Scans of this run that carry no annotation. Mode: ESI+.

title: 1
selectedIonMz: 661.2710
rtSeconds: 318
peaks:
  120.0789: 11
  146.0614: 23
  188.1088: 7
  216.1038: 26
  265.1198: 32
  335.1814: 6
  462.1934: 5
  480.2144: 11
  511.3536: 13
  661.2690: 100

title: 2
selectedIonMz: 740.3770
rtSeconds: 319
peaks:
  129.0655: 25
  146.0611: 36
  222.1867: 6
  268.1907: 20
  292.1323: 73
  473.1981: 16
  559.3150: 100
  560.3147: 25
  560.3339: 13
  740.3856: 16

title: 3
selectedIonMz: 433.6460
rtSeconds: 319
peaks:
  79.0580: 10
  107.0891: 14
  110.0747: 46
  149.0964: 27
  154.1252: 6
  156.0779: 100
  167.1120: 11
  220.1859: 6
  301.1423: 7
  376.1657: 14

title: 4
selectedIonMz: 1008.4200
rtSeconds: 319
peaks:
  754.3282: 5
  963.3919: 5
  980.4310: 9
  981.4307: 3
  990.3996: 41
  991.3843: 6
  991.4237: 14
  992.3890: 4
  1002.5219: 4
  1008.4138: 100

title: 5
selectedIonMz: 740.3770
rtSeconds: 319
peaks:
  129.0649: 30
  146.0606: 34
  268.1916: 30
  292.1298: 100
  473.2076: 19
  559.3083: 77
  559.3294: 27
  560.3099: 19
  560.3301: 13
  740.3881: 19

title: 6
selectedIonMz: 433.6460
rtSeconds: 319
peaks:
  107.0860: 15
  110.0716: 43
  136.0794: 20
  149.0972: 11
  156.0775: 100
  178.1269: 15
  196.1371: 13
  203.0844: 10
  282.0784: 11
  302.1350: 11

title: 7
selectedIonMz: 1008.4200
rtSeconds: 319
peaks:
  448.2552: 10
  570.6776: 13
  963.4251: 12
  980.4023: 10
  980.4364: 12
  990.3962: 30
  990.4304: 10
  991.3953: 16
  991.4385: 8
  1008.4093: 100

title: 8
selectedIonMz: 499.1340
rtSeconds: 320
peaks:
  227.0546: 6
  271.0408: 10
  271.0526: 18
  386.7414: 5
  413.1627: 16
  455.1685: 100
  456.1689: 17
  462.9465: 5
  469.2427: 5
  481.3114: 5

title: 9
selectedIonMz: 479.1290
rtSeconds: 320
peaks:
  149.0237: 58
  207.0653: 41
  215.0551: 13
  265.1010: 64
  265.1141: 100
  305.0994: 13
  375.1055: 39
  450.2432: 19
  451.2446: 17
  462.2973: 15

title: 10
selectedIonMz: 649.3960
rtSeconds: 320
peaks:
  213.0859: 64
  293.1792: 58
  464.3340: 59
  512.3761: 63
  577.4196: 76
  584.9192: 70
  629.7607: 63
  633.3762: 85
  640.9413: 100
  641.4544: 84

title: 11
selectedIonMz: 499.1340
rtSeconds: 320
peaks:
  227.0493: 12
  227.0600: 7
  245.0734: 4
  271.0473: 22
  356.1886: 4
  413.1614: 34
  414.1626: 7
  455.1706: 100
  456.1736: 30
  469.2477: 9

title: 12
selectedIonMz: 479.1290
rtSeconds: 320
peaks:
  149.0251: 47
  179.0357: 32
  207.0587: 30
  207.0685: 57
  223.1343: 13
  265.1084: 100
  304.1271: 18
  409.6660: 17
  450.2344: 13
  450.2497: 14

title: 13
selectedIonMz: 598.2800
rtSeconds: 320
peaks:
  125.0036: 4
  177.0931: 6
  184.0735: 100
  245.1076: 7
  378.1486: 4
  433.6913: 4
  451.2097: 6
  453.8580: 6
  548.3924: 5
  590.8176: 4

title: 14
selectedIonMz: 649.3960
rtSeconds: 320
peaks:
  163.0978: 51
  315.1060: 55
  521.3643: 100
  521.3914: 58
  528.8654: 63
  577.4285: 65
  577.9197: 83
  577.9407: 69
  578.4156: 64
  584.8894: 63

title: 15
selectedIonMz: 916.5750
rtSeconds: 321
peaks:
  89.0596: 6
  133.0860: 13
  177.1142: 10
  221.1377: 3
  265.1677: 3
  309.1919: 2
  899.5396: 32
  900.5439: 18
  900.5707: 5
  916.5709: 100

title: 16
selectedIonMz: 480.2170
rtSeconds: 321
peaks:
  115.0960: 37
  149.0257: 67
  249.0794: 61
  261.1261: 37
  265.1059: 48
  350.1136: 58
  352.1553: 43
  359.1268: 100
  460.0276: 31
  463.2639: 35

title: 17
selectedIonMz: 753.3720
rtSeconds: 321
peaks:
  315.1148: 20
  437.1757: 2
  465.1791: 4
  508.2168: 3
  518.2013: 3
  649.2448: 5
  721.3556: 100
  722.3604: 37
  743.5200: 3
  753.3825: 4

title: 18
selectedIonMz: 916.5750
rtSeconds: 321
peaks:
  133.0852: 15
  133.0943: 3
  177.1134: 10
  265.1541: 3
  856.4340: 3
  886.4275: 3
  899.5487: 31
  900.5425: 14
  900.5688: 9
  916.5739: 100

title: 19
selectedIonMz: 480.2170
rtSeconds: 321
peaks:
  196.1462: 100
  207.0591: 47
  236.1484: 51
  239.1751: 46
  255.0947: 51
  259.0895: 42
  261.1262: 60
  266.1051: 44
  266.1174: 45
  445.2502: 46

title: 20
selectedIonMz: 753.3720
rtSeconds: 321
peaks:
  315.1146: 68
  403.1730: 8
  437.1819: 8
  465.1798: 14
  536.2208: 10
  649.2366: 15
  721.3594: 100
  722.3607: 26
  736.2864: 14
  753.3779: 19

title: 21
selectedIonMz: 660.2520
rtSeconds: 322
peaks:
  319.1544: 54
  341.1406: 45
  386.1400: 32
  446.1830: 27
  563.2582: 29
  614.2559: 32
  616.2936: 30
  630.4417: 30
  642.2465: 100
  642.2786: 33

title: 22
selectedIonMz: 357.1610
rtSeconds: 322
peaks:
  72.0817: 11
  103.0541: 13
  105.0679: 6
  120.0810: 100
  123.0458: 6
  133.1020: 12
  136.0758: 10
  146.0615: 17
  165.0594: 10
  222.1835: 10

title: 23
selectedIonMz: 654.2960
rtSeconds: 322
peaks:
  129.0988: 33
  129.1076: 58
  155.0822: 100
  210.1650: 33
  341.2477: 40
  535.2518: 69
  536.2529: 38
  636.2982: 34
  636.4695: 64
  637.4604: 93

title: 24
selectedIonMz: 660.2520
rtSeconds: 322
peaks:
  226.1615: 46
  486.3245: 62
  547.7113: 63
  550.2507: 58
  616.3889: 63
  637.8226: 46
  642.2639: 100
  642.3928: 46
  643.2480: 74
  651.2823: 51

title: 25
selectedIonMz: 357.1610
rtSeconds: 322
peaks:
  72.0803: 11
  91.0600: 6
  103.0553: 9
  118.0644: 9
  120.0817: 100
  133.0987: 11
  133.1075: 7
  136.0756: 10
  146.0615: 21
  222.1841: 14

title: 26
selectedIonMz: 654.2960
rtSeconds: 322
peaks:
  155.0813: 59
  228.1614: 45
  340.2596: 41
  524.3799: 56
  528.4159: 23
  535.2563: 54
  636.4697: 100
  637.3024: 23
  637.4399: 49
  637.4679: 58

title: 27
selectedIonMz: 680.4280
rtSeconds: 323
peaks:
  89.0612: 21
  133.0870: 46
  143.1070: 7
  177.1120: 29
  177.1192: 9
  221.1406: 10
  231.1657: 7
  283.1756: 7
  663.4160: 100
  664.4184: 21

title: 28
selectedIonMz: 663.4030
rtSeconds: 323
peaks:
  89.0618: 51
  99.0809: 19
  131.0744: 32
  133.0864: 100
  177.1072: 22
  177.1173: 27
  293.1988: 13
  306.3222: 13
  453.8806: 13
  591.3622: 23

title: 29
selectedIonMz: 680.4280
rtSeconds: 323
peaks:
  89.0572: 20
  89.0672: 9
  133.0873: 100
  143.1076: 22
  177.1104: 45
  178.1144: 17
  187.1253: 11
  419.1705: 10
  663.4150: 98
  664.4161: 43

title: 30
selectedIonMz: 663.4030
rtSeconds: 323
peaks:
  89.0599: 32
  133.0830: 46
  133.0927: 100
  143.1080: 23
  177.1134: 35
  257.0669: 21
  422.1308: 29
  536.6890: 25
  567.8574: 26
  592.9001: 23

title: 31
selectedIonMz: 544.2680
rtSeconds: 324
peaks:
  112.1118: 61
  113.1144: 26
  118.0736: 24
  146.0601: 32
  172.1349: 57
  193.1270: 28
  245.1639: 38
  316.1737: 100
  368.3013: 28
  384.1631: 28

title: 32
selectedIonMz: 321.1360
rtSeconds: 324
peaks:
  100.0780: 100
  119.0914: 54
  166.0093: 46
  166.0195: 70
  188.0705: 57
  191.0908: 46
  196.1503: 35
  220.1135: 78
  263.1259: 88
  303.1555: 74

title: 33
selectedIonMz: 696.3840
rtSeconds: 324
peaks:
  120.0804: 26
  224.1669: 33
  274.1606: 52
  310.1685: 49
  310.1812: 100
  455.2420: 26
  456.2442: 26
  489.3474: 37
  582.3867: 32
  687.5010: 28

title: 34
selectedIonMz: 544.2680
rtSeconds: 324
peaks:
  112.1134: 92
  114.0929: 63
  130.0715: 59
  280.1583: 75
  316.1815: 100
  354.8315: 77
  462.8600: 52
  481.3110: 64
  483.1732: 51
  527.2612: 55

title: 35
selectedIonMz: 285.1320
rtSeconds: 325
peaks:
  69.0709: 15
  123.0449: 12
  138.1341: 14
  141.0786: 17
  158.0972: 17
  185.1380: 12
  242.0601: 13
  250.2310: 12
  270.0603: 57
  271.0675: 100

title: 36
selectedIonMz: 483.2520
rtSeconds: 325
peaks:
  89.0577: 74
  89.0632: 55
  108.0842: 48
  114.0904: 34
  133.0872: 96
  137.0251: 100
  144.0725: 69
  177.1129: 84
  339.0971: 34
  388.8252: 42

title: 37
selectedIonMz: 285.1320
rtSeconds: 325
peaks:
  112.0449: 22
  138.0964: 21
  152.0166: 26
  215.1862: 20
  239.1927: 21
  250.2147: 27
  270.0519: 23
  270.0627: 38
  271.0565: 27
  271.0686: 100

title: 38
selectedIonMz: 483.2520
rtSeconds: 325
peaks:
  84.0869: 17
  89.0565: 50
  89.0632: 68
  114.0918: 27
  133.0860: 100
  133.0978: 24
  144.0751: 40
  177.1122: 30
  232.1275: 18
  342.2361: 23

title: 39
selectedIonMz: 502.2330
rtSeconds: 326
peaks:
  109.0367: 55
  114.0942: 100
  133.1031: 54
  210.1508: 55
  282.0453: 59
  320.1819: 60
  395.3204: 65
  466.2789: 76
  484.3125: 93
  495.2493: 53

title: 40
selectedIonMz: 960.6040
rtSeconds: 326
peaks:
  89.0566: 2
  133.0859: 6
  177.1138: 5
  221.1451: 4
  309.1939: 2
  353.2217: 2
  943.5595: 15
  943.5884: 9
  944.5733: 13
  960.5971: 100

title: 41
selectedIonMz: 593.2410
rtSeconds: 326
peaks:
  114.0927: 19
  138.0913: 100
  247.1112: 27
  282.1125: 21
  408.2973: 33
  408.7899: 28
  464.8254: 52
  521.3725: 92
  521.8615: 38
  521.8795: 40

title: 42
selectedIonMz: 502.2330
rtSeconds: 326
peaks:
  114.0580: 100
  114.0924: 80
  135.0794: 57
  198.1515: 65
  232.1917: 58
  260.1134: 66
  400.2777: 65
  417.1912: 74
  473.2880: 72
  484.2980: 72

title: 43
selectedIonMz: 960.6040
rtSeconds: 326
peaks:
  89.0595: 5
  133.0859: 4
  175.0990: 4
  177.1124: 5
  485.3006: 3
  805.7064: 2
  943.5692: 22
  944.5720: 19
  944.6212: 2
  960.5960: 100

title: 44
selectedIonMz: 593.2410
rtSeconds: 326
peaks:
  138.0903: 34
  138.0985: 29
  166.0854: 25
  247.1062: 24
  283.1282: 22
  408.2804: 51
  464.8276: 46
  521.3697: 100
  521.8669: 43
  584.8989: 31

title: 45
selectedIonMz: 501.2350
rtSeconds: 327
peaks:
  135.0822: 24
  150.0304: 13
  174.1557: 23
  241.0928: 27
  255.0990: 14
  256.1162: 13
  324.0912: 13
  341.2306: 21
  472.2580: 100
  472.7612: 35

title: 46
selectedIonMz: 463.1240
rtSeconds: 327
peaks:
  114.0914: 72
  128.0723: 53
  210.1488: 100
  217.0525: 59
  220.0927: 61
  312.0993: 51
  359.7411: 49
  389.8056: 73
  390.3252: 49
  446.2892: 76

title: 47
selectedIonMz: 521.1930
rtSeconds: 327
peaks:
  110.0723: 47
  110.0781: 25
  114.0943: 17
  156.0747: 100
  156.0840: 36
  226.1437: 16
  314.1455: 19
  376.1632: 25
  376.1815: 30
  386.2837: 18

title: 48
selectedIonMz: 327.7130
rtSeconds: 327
peaks:
  83.0548: 23
  100.1118: 25
  114.0922: 100
  148.1192: 34
  148.1263: 98
  167.1160: 18
  182.1553: 22
  196.1706: 27
  196.1796: 40
  227.1789: 23

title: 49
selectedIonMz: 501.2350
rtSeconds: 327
peaks:
  114.0918: 44
  149.0277: 41
  149.0636: 46
  167.1118: 53
  175.1221: 40
  247.0972: 40
  469.7763: 49
  470.2068: 42
  472.2547: 100
  493.3527: 53

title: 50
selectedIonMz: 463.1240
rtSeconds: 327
peaks:
  100.1162: 48
  114.0924: 100
  210.1519: 19
  217.0471: 34
  226.1906: 18
  247.2188: 21
  268.2098: 40
  269.1057: 20
  276.7266: 27
  439.3652: 18

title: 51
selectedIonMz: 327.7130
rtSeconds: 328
peaks:
  100.1126: 19
  114.0920: 100
  148.1230: 49
  155.1359: 17
  161.1147: 16
  166.1190: 14
  182.1517: 13
  209.1677: 13
  213.2045: 19
  227.1808: 13

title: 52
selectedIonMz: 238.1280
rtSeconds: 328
peaks:
  181.0889: 12
  182.0991: 11
  195.1042: 16
  195.1133: 12
  196.1134: 55
  208.1110: 29
  209.1195: 32
  220.1697: 9
  222.1279: 67
  223.1357: 100

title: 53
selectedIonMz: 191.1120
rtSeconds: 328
peaks:
  91.0534: 33
  105.0696: 100
  115.0554: 19
  117.0661: 17
  119.0855: 42
  123.0786: 40
  123.0860: 21
  133.0999: 23
  135.0803: 30
  147.0854: 20

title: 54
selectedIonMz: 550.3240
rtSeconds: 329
peaks:
  100.1198: 73
  218.1062: 59
  243.1107: 49
  284.0425: 42
  312.2812: 46
  366.9589: 71
  420.7960: 100
  436.3176: 37
  450.1548: 65
  518.4344: 46

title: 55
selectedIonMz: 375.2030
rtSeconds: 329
peaks:
  114.0906: 65
  133.1084: 45
  168.0766: 34
  176.0825: 38
  197.1372: 33
  214.0576: 36
  237.1853: 38
  247.1301: 100
  276.1570: 56
  346.1559: 32

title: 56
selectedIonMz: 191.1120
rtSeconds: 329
peaks:
  91.0548: 70
  93.0720: 19
  105.0716: 100
  117.0699: 28
  119.0859: 79
  123.0798: 58
  123.0894: 22
  133.1013: 28
  135.0798: 25
  151.0569: 27

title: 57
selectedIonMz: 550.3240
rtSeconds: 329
peaks:
  99.0536: 34
  255.1217: 34
  257.0830: 38
  323.1253: 100
  375.0400: 39
  378.2688: 38
  436.3084: 46
  436.3247: 35
  454.8233: 44
  533.2975: 41

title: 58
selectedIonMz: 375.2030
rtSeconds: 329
peaks:
  81.0742: 61
  114.0909: 41
  121.0961: 42
  133.0698: 42
  197.1125: 54
  248.1613: 50
  259.2559: 43
  265.2329: 53
  276.1554: 100
  276.1720: 66

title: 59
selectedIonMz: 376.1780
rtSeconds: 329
peaks:
  136.0810: 49
  137.0962: 66
  163.1488: 65
  176.0417: 75
  248.1736: 51
  276.1555: 100
  335.1432: 57
  336.1475: 83
  358.2484: 95
  358.2833: 55

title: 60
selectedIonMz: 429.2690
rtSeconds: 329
peaks:
  100.1137: 11
  166.1254: 30
  182.1535: 9
  210.1492: 100
  227.1806: 11
  228.1583: 16
  266.2135: 78
  267.2186: 13
  284.2265: 9
  393.2798: 10

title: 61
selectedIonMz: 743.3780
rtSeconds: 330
peaks:
  193.0925: 39
  358.1579: 39
  376.1566: 36
  489.1786: 36
  507.6039: 33
  553.4050: 31
  591.3537: 42
  666.7130: 39
  672.3585: 41
  726.3300: 100

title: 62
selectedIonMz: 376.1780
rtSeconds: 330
peaks:
  114.0902: 61
  136.1069: 60
  201.1038: 84
  210.1506: 67
  294.1656: 79
  295.0335: 100
  329.1526: 57
  336.1621: 58
  348.1471: 70
  359.2479: 56

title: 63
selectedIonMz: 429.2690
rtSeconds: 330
peaks:
  100.1116: 13
  149.0262: 17
  166.1232: 28
  182.1522: 14
  210.1503: 100
  211.1528: 8
  227.1757: 8
  266.2117: 54
  266.2246: 13
  267.2182: 13

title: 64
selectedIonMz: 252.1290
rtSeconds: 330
peaks:
  105.0701: 39
  142.1666: 55
  165.0705: 29
  182.0780: 32
  209.1224: 93
  222.1223: 41
  224.1390: 100
  237.1474: 46
  237.1565: 32
  250.1601: 33

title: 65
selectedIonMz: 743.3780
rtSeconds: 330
peaks:
  156.0775: 100
  160.0130: 61
  369.8217: 52
  483.4380: 73
  501.1411: 58
  683.2878: 71
  698.3491: 59
  722.3499: 61
  726.3216: 76
  726.3500: 56

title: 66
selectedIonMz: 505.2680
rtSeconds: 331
peaks:
  89.0602: 100
  133.0831: 40
  133.0926: 65
  134.0877: 25
  144.0724: 25
  144.0805: 52
  166.0893: 42
  177.1045: 26
  177.1142: 52
  505.2616: 74

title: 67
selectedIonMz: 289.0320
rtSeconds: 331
peaks:
  107.0567: 25
  107.0653: 15
  125.0709: 21
  162.1316: 23
  189.1390: 100
  189.1557: 18
  207.1482: 37
  208.1489: 28
  243.0869: 15
  274.0757: 16

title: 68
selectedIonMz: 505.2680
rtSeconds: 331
peaks:
  89.0601: 94
  133.0808: 67
  133.0897: 60
  144.0775: 100
  166.0862: 41
  166.0958: 37
  177.1135: 75
  265.1665: 36
  315.2293: 57
  505.2695: 89

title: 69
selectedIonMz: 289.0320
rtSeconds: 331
peaks:
  107.0586: 86
  107.0663: 63
  117.0671: 16
  159.0562: 15
  159.1167: 17
  162.1252: 28
  189.1387: 100
  207.1478: 31
  207.1609: 26
  246.1935: 14

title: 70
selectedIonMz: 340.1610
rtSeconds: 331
peaks:
  108.0443: 2
  136.0767: 3
  164.0704: 6
  215.1031: 2
  222.0969: 2
  225.0775: 2
  240.1023: 100
  241.1044: 8
  258.1125: 51
  259.1183: 7

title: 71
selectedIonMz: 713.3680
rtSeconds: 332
peaks:
  120.0772: 15
  120.0855: 14
  146.0632: 23
  222.1876: 14
  265.1190: 100
  268.1888: 17
  446.1953: 16
  532.2901: 20
  532.3120: 42
  533.3048: 16

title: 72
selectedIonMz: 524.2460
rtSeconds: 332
peaks:
  135.0841: 83
  155.0793: 100
  227.1788: 78
  229.0936: 67
  259.1140: 51
  269.0680: 65
  396.1191: 71
  427.2299: 50
  482.0439: 49
  494.7610: 57

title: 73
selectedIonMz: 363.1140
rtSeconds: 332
peaks:
  107.0919: 15
  114.0911: 13
  157.0844: 46
  166.1005: 13
  171.0126: 27
  247.0623: 100
  305.0959: 12
  305.1067: 16
  345.2464: 11
  347.1509: 11

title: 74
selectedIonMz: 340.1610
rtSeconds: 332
peaks:
  136.0789: 2
  164.0703: 6
  222.0918: 2
  225.0795: 3
  240.1026: 100
  241.1040: 6
  241.1124: 2
  258.1125: 50
  259.1115: 4
  322.1829: 5

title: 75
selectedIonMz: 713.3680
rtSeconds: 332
peaks:
  120.0843: 18
  146.0611: 29
  222.1945: 15
  265.1165: 100
  265.1262: 41
  266.1233: 19
  268.1912: 37
  447.1974: 13
  532.3073: 72
  533.3063: 17

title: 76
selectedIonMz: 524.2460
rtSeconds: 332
peaks:
  114.0933: 52
  123.0837: 29
  241.1791: 32
  275.2077: 38
  297.1085: 36
  327.1250: 30
  407.1842: 40
  481.2090: 31
  506.3311: 28
  524.2429: 100

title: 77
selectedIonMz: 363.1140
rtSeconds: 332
peaks:
  79.0597: 27
  157.0880: 35
  165.0945: 16
  189.0276: 20
  209.1528: 18
  247.0614: 100
  290.0488: 43
  296.1331: 20
  305.0954: 30
  356.3998: 19

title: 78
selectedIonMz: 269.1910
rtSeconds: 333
peaks:
  79.0571: 24
  83.0875: 25
  100.1124: 27
  107.0844: 26
  117.0725: 17
  124.1116: 79
  125.0979: 18
  135.0830: 21
  152.1085: 100
  153.1099: 14

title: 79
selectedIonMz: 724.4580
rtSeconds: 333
peaks:
  89.0598: 16
  133.0857: 91
  175.1011: 15
  177.1130: 51
  177.1196: 21
  275.1887: 26
  319.2144: 17
  707.4442: 100
  708.4526: 32
  724.4528: 39

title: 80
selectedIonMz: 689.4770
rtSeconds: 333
peaks:
  116.0686: 57
  138.0939: 100
  394.1729: 30
  394.1890: 33
  410.1702: 91
  496.9193: 26
  529.2520: 49
  575.2492: 47
  658.5184: 28
  681.0122: 29

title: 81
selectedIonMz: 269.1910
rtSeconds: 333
peaks:
  93.0767: 11
  100.1126: 28
  107.0863: 37
  117.0705: 16
  124.1142: 98
  124.1252: 22
  125.0961: 14
  135.0843: 11
  152.1063: 100
  225.0648: 18

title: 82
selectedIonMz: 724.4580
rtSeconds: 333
peaks:
  89.0594: 19
  89.0645: 18
  133.0861: 97
  177.1108: 46
  231.1612: 23
  275.1877: 40
  319.2201: 15
  436.2789: 20
  707.4461: 100
  708.4567: 35

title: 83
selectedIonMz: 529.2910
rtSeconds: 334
peaks:
  114.1036: 15
  146.0551: 23
  158.0930: 31
  175.1202: 16
  201.0974: 100
  210.1481: 41
  219.1576: 14
  303.1563: 18
  423.2742: 47
  512.2856: 15

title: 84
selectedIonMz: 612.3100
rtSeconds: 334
peaks:
  169.1228: 14
  182.0834: 69
  222.1864: 100
  223.1887: 9
  240.1978: 37
  250.1828: 34
  268.1933: 73
  413.2464: 34
  414.2545: 10
  431.2551: 23

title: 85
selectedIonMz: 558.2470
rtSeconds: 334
peaks:
  148.1312: 18
  159.1004: 30
  159.1101: 21
  175.1198: 43
  201.1036: 19
  251.0800: 17
  359.1798: 21
  360.1748: 27
  377.1963: 100
  513.2465: 50

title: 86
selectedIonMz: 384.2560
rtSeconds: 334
peaks:
  100.1138: 22
  114.0934: 100
  176.1660: 15
  190.1514: 15
  196.1733: 12
  210.1473: 22
  213.1966: 15
  267.1571: 12
  367.1206: 11
  379.2889: 14

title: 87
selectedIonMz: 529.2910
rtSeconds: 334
peaks:
  112.0891: 22
  115.0950: 33
  146.0619: 68
  158.0945: 56
  184.0777: 23
  201.0990: 100
  210.1480: 41
  424.2709: 30
  511.3044: 35
  512.2915: 34

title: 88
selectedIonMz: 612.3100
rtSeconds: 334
peaks:
  182.0830: 81
  222.1861: 100
  223.1887: 15
  240.1967: 38
  250.1833: 27
  268.1903: 68
  268.2003: 32
  413.2439: 46
  414.2489: 17
  431.2559: 44

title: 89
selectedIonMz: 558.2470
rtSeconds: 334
peaks:
  159.1017: 68
  175.1167: 45
  177.0220: 42
  203.0813: 77
  281.1431: 52
  377.1871: 67
  377.2057: 76
  378.1995: 100
  513.2333: 53
  513.2468: 86

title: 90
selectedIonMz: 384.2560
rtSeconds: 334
peaks:
  100.1137: 35
  114.0890: 57
  114.0950: 100
  115.0934: 19
  148.1209: 16
  148.1291: 23
  182.1564: 23
  266.2183: 25
  309.2531: 17
  379.2933: 28

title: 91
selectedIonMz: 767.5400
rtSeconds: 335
peaks:
  133.0855: 17
  175.1025: 11
  177.1143: 12
  221.1404: 6
  622.4905: 5
  749.5471: 15
  750.5533: 8
  751.4703: 100
  752.4647: 5
  752.4886: 10

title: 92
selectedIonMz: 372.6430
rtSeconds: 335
peaks:
  96.0453: 24
  98.0628: 7
  110.0729: 100
  146.0599: 27
  156.0793: 82
  157.0890: 7
  192.0656: 7
  196.1278: 24
  196.1354: 38
  236.1949: 8

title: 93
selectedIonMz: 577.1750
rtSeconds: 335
peaks:
  145.0502: 55
  146.0600: 60
  333.0231: 100
  375.1617: 66
  375.2258: 95
  448.7274: 53
  482.0166: 59
  488.7465: 72
  505.3841: 54
  575.2368: 91

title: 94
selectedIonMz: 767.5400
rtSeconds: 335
peaks:
  113.1005: 7
  133.0865: 20
  133.0943: 6
  177.1065: 5
  177.1177: 12
  231.1590: 4
  733.4534: 5
  749.5502: 6
  750.5534: 6
  751.4719: 100

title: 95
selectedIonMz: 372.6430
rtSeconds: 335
peaks:
  93.0517: 17
  96.0451: 50
  98.0648: 14
  110.0683: 49
  110.0753: 75
  118.0659: 18
  121.1029: 13
  146.0670: 24
  156.0767: 77
  196.1350: 100

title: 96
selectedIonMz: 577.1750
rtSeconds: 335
peaks:
  171.0849: 100
  315.0108: 47
  328.1792: 78
  372.1564: 52
  480.2175: 78
  502.2327: 47
  508.7148: 64
  542.3114: 45
  546.7766: 53
  560.2802: 72

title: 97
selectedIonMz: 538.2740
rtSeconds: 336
peaks:
  538.2953: 100
  538.3347: 1

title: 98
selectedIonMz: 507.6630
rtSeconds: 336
peaks:
  144.0819: 51
  159.0904: 74
  327.1218: 45
  341.1202: 37
  392.1403: 35
  463.6783: 100
  464.1738: 37
  485.6740: 77
  485.6942: 35
  491.3959: 32

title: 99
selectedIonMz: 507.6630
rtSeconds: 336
peaks:
  159.0927: 95
  321.1212: 38
  341.1166: 41
  392.1529: 36
  406.6671: 27
  412.1430: 28
  420.1532: 48
  463.1788: 29
  463.6805: 100
  485.6961: 71

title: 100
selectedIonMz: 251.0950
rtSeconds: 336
peaks:
  91.0524: 18
  108.0803: 19
  152.1050: 19
  209.1206: 19
  210.1244: 67
  222.1284: 100
  223.1346: 33
  223.1559: 21
  224.1567: 20
  236.1474: 42

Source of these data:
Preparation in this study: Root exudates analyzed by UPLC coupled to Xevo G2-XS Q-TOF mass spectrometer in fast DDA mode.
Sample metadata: run type: pooled QC
Study: CoverCrop RootExudates LCMS/MS DDA
